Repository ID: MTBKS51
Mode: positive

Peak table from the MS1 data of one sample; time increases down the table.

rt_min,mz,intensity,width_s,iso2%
15.81,395.351,4.2e1,3,-
15.81,418.337,3.9e1,5,-
15.82,497.485,1.6e2,36,-
15.82,664.668,1.4e2,16,-
15.82,380.330,7.9e1,4,-
15.82,429.329,7.2e1,7,-
15.82,689.671,6.6e1,8,-
15.82,705.695,5.3e1,4,-
15.83,495.466,1.6e2,7,-
15.83,692.659,1.5e2,5,-
15.83,461.384,1.3e2,17,-
15.83,666.684,9.8e1,9,-
15.83,514.435,9.7e1,4,-
15.83,682.611,8.3e1,8,-
15.83,243.890,8.2e1,17,-
15.83,471.371,7.3e1,12,-
15.83,652.578,7.2e1,8,-
15.83,920.717,6.6e1,15,-
15.83,747.569,6.2e1,11,-
15.83,678.265,4.6e1,8,-
15.84,526.433,1.6e2,29,-
15.84,676.665,1.4e2,19,89
15.84,599.524,1.3e2,11,-
15.84,527.536,1.2e2,5,-
15.84,645.609,1.1e2,7,-
15.84,462.407,1.1e2,40,-
15.84,527.434,1.0e2,25,-
15.84,501.425,1.0e2,5,-
15.84,448.392,1.0e2,5,-
15.84,459.368,1.0e2,14,-
15.84,410.928,8.5e1,5,-
15.84,486.504,7.1e1,5,-
15.84,472.482,4.7e1,4,-
15.84,399.371,4.2e1,6,-
15.85,644.610,1.6e2,4,-
15.85,587.528,1.5e2,18,-
15.85,464.423,1.4e2,4,-
15.85,595.595,1.4e2,22,-
15.85,621.610,1.4e2,17,-
15.85,182.973,1.4e2,6,-
15.85,450.406,1.3e2,37,-
15.85,635.625,1.3e2,15,-
15.85,435.371,1.2e2,19,-
15.85,557.469,1.2e2,11,-
15.85,684.607,1.2e2,6,-
15.85,633.611,1.1e2,18,-
15.85,391.297,1.1e2,26,-
15.85,422.373,9.8e1,23,-
15.85,637.644,9.7e1,15,-
15.85,647.627,9.4e1,11,-
15.85,500.415,8.9e1,7,-
15.85,582.487,8.4e1,8,-
15.85,145.961,5.7e1,18,-
15.86,612.543,1.6e2,9,-
15.86,505.453,1.5e2,41,-
15.86,477.421,1.3e2,5,-
15.86,501.416,1.1e2,18,-
15.86,469.449,1.0e2,3,-
15.86,448.384,9.8e1,16,-
15.86,365.291,8.7e1,5,-
15.86,434.370,8.3e1,29,-
15.86,282.284,8.3e1,27,-
15.86,726.655,7.9e1,6,-
15.86,426.400,7.7e1,20,-
15.86,141.988,7.4e1,5,-
15.86,584.618,6.7e1,10,-
15.86,349.292,6.5e1,5,-
15.86,102.094,4.8e1,10,-
15.86,717.692,4.5e1,3,-
15.86,430.345,4.1e1,4,-
15.86,575.535,1.7e2,52,-
15.86,674.652,1.4e2,19,-
15.86,424.380,1.4e2,40,-
15.86,439.389,1.1e2,3,-
15.86,186.988,8.2e1,4,-
15.86,353.292,7.4e1,7,-
15.86,457.349,7.0e1,6,-
15.86,431.345,6.6e1,6,-
15.86,704.707,6.5e1,8,-
15.86,920.707,6.5e1,3,-
15.86,711.645,4.6e1,5,-
15.87,601.544,1.6e2,6,-
15.87,595.602,1.2e2,6,-
15.87,425.380,1.1e2,22,-
15.87,649.638,1.1e2,16,-
15.87,651.660,7.7e1,10,-
15.87,354.299,6.5e1,6,-
15.87,631.481,5.7e1,7,-
15.87,458.371,4.8e1,5,-
15.87,406.347,4.6e1,12,-
15.88,643.575,1.1e2,2,-
15.88,676.678,1.1e2,5,-
15.88,527.541,1.1e2,13,-
15.88,553.416,8.9e1,6,-
15.88,415.305,7.6e1,7,-
15.88,665.682,7.0e1,4,-
15.88,691.694,5.5e1,4,-
15.88,724.658,5.2e1,6,-
15.88,699.513,4.6e1,5,-
15.89,447.372,1.4e2,6,-
15.89,459.363,1.0e2,3,-
15.89,568.469,8.9e1,7,-
15.89,703.550,8.0e1,7,-
15.89,555.460,7.4e1,3,-
15.89,707.503,6.4e1,3,-
15.89,663.470,4.9e1,8,-
15.89,389.292,4.6e1,7,-
15.90,493.453,1.6e2,53,-
15.90,464.416,1.4e2,3,-
15.90,609.609,1.3e2,16,-
15.90,499.402,1.2e2,28,-
15.90,363.276,1.1e2,11,-
15.90,698.626,9.9e1,6,-
15.90,469.453,8.4e1,4,-
15.90,380.325,7.6e1,5,-
15.90,149.029,5.9e1,14,-
15.90,727.642,5.7e1,10,-
15.91,519.470,1.7e2,60,-
15.91,624.636,1.6e2,23,-
15.91,603.565,1.6e2,25,-
15.91,468.454,1.6e2,5,-
15.91,439.397,1.0e2,8,-
15.91,663.659,8.7e1,15,-
15.91,679.687,6.5e1,5,-
15.91,790.596,6.4e1,4,-
15.91,714.668,6.3e1,6,-
15.91,102.087,4.9e1,4,-
15.92,628.566,1.8e2,9,-
15.92,571.482,1.7e2,10,-
15.92,656.577,1.7e2,9,-
15.92,658.627,1.3e2,21,-
15.92,527.430,1.2e2,8,-
15.92,366.319,8.7e1,8,-
15.92,457.355,8.0e1,3,-
15.92,627.564,8.0e1,10,-
15.92,426.409,7.0e1,8,-
15.92,486.509,5.1e1,5,-
15.92,526.432,1.6e2,4,-
15.92,451.396,1.3e2,10,-
15.92,467.436,1.3e2,4,-
15.92,541.550,1.2e2,9,-
15.92,182.976,1.2e2,7,-
15.92,668.603,9.7e1,4,-
15.92,704.695,8.5e1,6,-
15.92,682.616,7.5e1,3,-
15.92,706.714,6.5e1,4,-
15.92,730.709,5.2e1,14,-
15.92,834.625,5.0e1,10,-
15.92,1118.399,4.1e1,3,-
15.93,684.620,1.2e2,3,-
15.93,686.651,1.1e2,11,-
15.93,696.638,8.4e1,12,-
15.93,383.336,6.5e1,8,-
15.93,699.629,6.3e1,5,-
15.93,666.578,6.3e1,4,-
15.93,780.521,4.5e1,3,-
15.94,631.591,1.0e2,17,-
15.94,433.351,9.9e1,4,-
15.94,528.550,8.5e1,18,-
15.94,625.637,7.7e1,12,-
15.94,497.391,5.0e1,3,-
15.94,720.730,4.3e1,3,-
15.94,678.255,4.3e1,3,-
15.95,475.403,1.4e2,19,-
15.95,599.516,1.3e2,9,-
15.95,436.385,1.2e2,13,-
15.95,411.366,1.1e2,22,-
15.95,513.425,1.0e2,5,-
15.95,712.637,9.8e1,10,-
15.95,474.409,9.6e1,8,-
15.95,597.501,9.0e1,4,-
15.95,460.387,8.6e1,27,-
15.95,583.595,8.3e1,3,-
15.95,472.389,6.7e1,21,-
15.96,530.466,1.8e2,40,-
15.96,601.534,1.5e2,4,-
15.96,410.356,1.4e2,10,-
15.96,573.517,1.4e2,3,-
15.96,692.698,8.2e1,3,-
15.96,351.277,4.9e1,8,-
15.96,472.487,4.7e1,3,-
15.97,664.665,1.5e2,10,-
15.97,652.669,1.1e2,21,-
15.97,641.578,8.7e1,9,-
15.97,659.628,7.7e1,13,-
15.97,638.556,6.6e1,5,-
15.97,341.283,6.5e1,4,-
15.97,442.442,6.5e1,5,-
15.97,718.715,6.4e1,6,-
15.97,375.281,5.7e1,12,-
15.97,468.448,1.7e2,4,-
15.97,587.517,1.5e2,3,-
15.97,503.424,1.2e2,2,-
15.97,688.661,1.2e2,15,-
15.97,663.650,9.6e1,8,-
15.97,616.456,7.2e1,8,-
15.97,354.296,6.9e1,4,-
15.97,141.990,6.6e1,13,-
15.97,392.334,6.3e1,5,-
15.97,639.665,6.1e1,5,-
